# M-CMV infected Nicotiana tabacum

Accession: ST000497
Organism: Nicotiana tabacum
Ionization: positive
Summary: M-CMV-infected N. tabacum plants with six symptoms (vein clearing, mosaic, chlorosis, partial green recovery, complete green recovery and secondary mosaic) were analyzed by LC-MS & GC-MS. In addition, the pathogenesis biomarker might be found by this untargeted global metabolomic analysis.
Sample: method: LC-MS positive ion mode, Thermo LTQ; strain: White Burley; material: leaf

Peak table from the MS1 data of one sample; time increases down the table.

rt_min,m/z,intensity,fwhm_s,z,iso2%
4.82,383.3,2.0e4,3,-,-
4.82,542.7,1.9e4,3,-,-
4.82,822.7,1.7e4,6,-,-
4.82,628.6,1.7e4,7,-,-
4.82,713.6,1.7e4,3,-,-
4.82,715.4,1.6e4,2,-,-
4.82,626.3,1.6e4,5,-,-
4.82,737.5,1.6e4,5,-,-
4.82,492.1,1.4e4,7,-,-
4.83,672.1,3.2e4,2,-,-
4.83,642.6,3.0e4,1,1,-
4.83,215.2,2.3e4,3,-,-
4.83,459.5,2.1e4,5,-,-
4.83,454.3,2.1e4,8,-,-
4.83,854.1,1.7e4,5,-,-
4.83,829.9,1.6e4,3,-,-
4.83,637.6,1.6e4,4,1,-
4.84,419.4,7.9e4,2,-,-
4.84,505.5,3.7e4,4,-,-
4.84,803.5,1.9e4,2,-,-
4.84,437.3,1.8e4,8,-,-
4.84,879.5,1.6e4,6,-,-
4.84,671.1,1.5e4,2,-,-
4.85,240.2,8.0e4,2,1,-
4.85,230.3,6.4e4,2,-,-
4.85,543.6,4.7e4,5,1,-
4.85,593.7,3.3e4,3,-,-
4.85,685.7,3.2e4,3,-,-
4.85,365.4,1.9e4,3,-,-
4.85,849.8,1.9e4,2,-,-
4.85,595.6,1.7e4,8,-,-
4.85,571.8,1.4e4,3,-,-
4.85,456.2,2.9e4,2,-,-
4.86,695.6,4.0e4,2,-,-
4.86,904.5,2.0e4,7,1,-
4.86,610.1,1.9e4,6,-,-
4.86,856.5,1.8e4,5,-,-
4.86,532.6,1.6e4,5,-,-
4.87,290.4,3.6e4,2,-,-
4.87,334.2,3.1e4,2,-,-
4.87,669.3,3.1e4,8,-,-
4.87,930.0,2.6e4,4,-,-
4.87,850.7,2.4e4,2,-,-
4.87,324.2,2.1e4,5,-,-
4.87,157.1,1.5e4,5,-,-
4.87,623.5,1.5e4,4,-,-
4.87,625.8,1.5e4,5,-,-
4.87,358.1,6.2e4,2,-,-
4.87,455.4,4.3e4,4,-,-
4.87,449.9,2.1e4,6,-,-
4.87,445.2,2.0e4,3,1,-
4.87,622.5,1.9e4,3,-,-
4.87,610.4,1.7e4,15,-,-
4.87,794.8,1.5e4,9,-,-
4.88,363.4,7.5e4,3,1,-
4.88,450.3,5.9e4,3,-,-
4.88,160.4,2.3e4,4,-,-
4.88,539.4,2.3e4,18,-,-
4.88,517.4,2.0e4,5,-,-
4.88,859.8,1.9e4,4,-,-
4.88,693.5,1.8e4,3,-,-
4.88,460.5,1.7e4,3,-,-
4.88,526.5,1.5e4,4,-,-
4.89,250.2,5.9e4,2,1,-
4.89,508.5,3.4e4,4,-,-
4.89,541.2,3.1e4,4,-,-
4.89,540.2,2.8e4,3,-,-
4.89,569.9,1.6e4,2,-,-
4.89,584.5,1.6e4,3,-,-
4.89,404.3,1.5e4,2,-,-
4.89,188.2,1.8e4,17,-,-
4.89,645.6,1.7e4,3,-,-
4.89,805.5,1.6e4,3,-,-
4.90,523.5,6.3e4,3,-,-
4.90,581.5,4.0e4,2,1,-
4.90,576.3,3.5e4,4,-,-
4.90,518.2,2.7e4,3,-,-
4.90,686.2,2.5e4,7,-,-
4.90,218.1,2.4e4,3,-,-
4.90,619.4,2.2e4,5,-,-
4.90,124.9,1.5e4,15,-,-
4.91,337.3,4.0e4,2,-,-
4.91,499.4,2.2e4,3,-,-
4.91,578.3,2.0e4,4,-,-
4.91,558.8,2.0e4,3,-,-
4.91,936.8,1.8e4,3,-,-
4.91,575.3,1.7e4,19,-,-
4.91,331.3,1.7e4,4,-,-
4.91,885.9,1.5e4,5,-,-
4.91,603.4,1.4e4,5,-,-
4.91,508.7,5.5e4,2,-,-
4.91,439.3,4.6e4,2,-,-
4.91,531.7,3.8e4,2,-,-
4.91,240.1,3.6e4,2,-,-
4.91,320.5,3.3e4,6,-,-
4.91,500.4,3.1e4,3,-,-
4.91,462.4,2.6e4,4,-,-
4.91,648.3,2.6e4,4,-,-
4.91,563.6,2.4e4,5,-,-
4.91,569.4,2.3e4,6,-,-
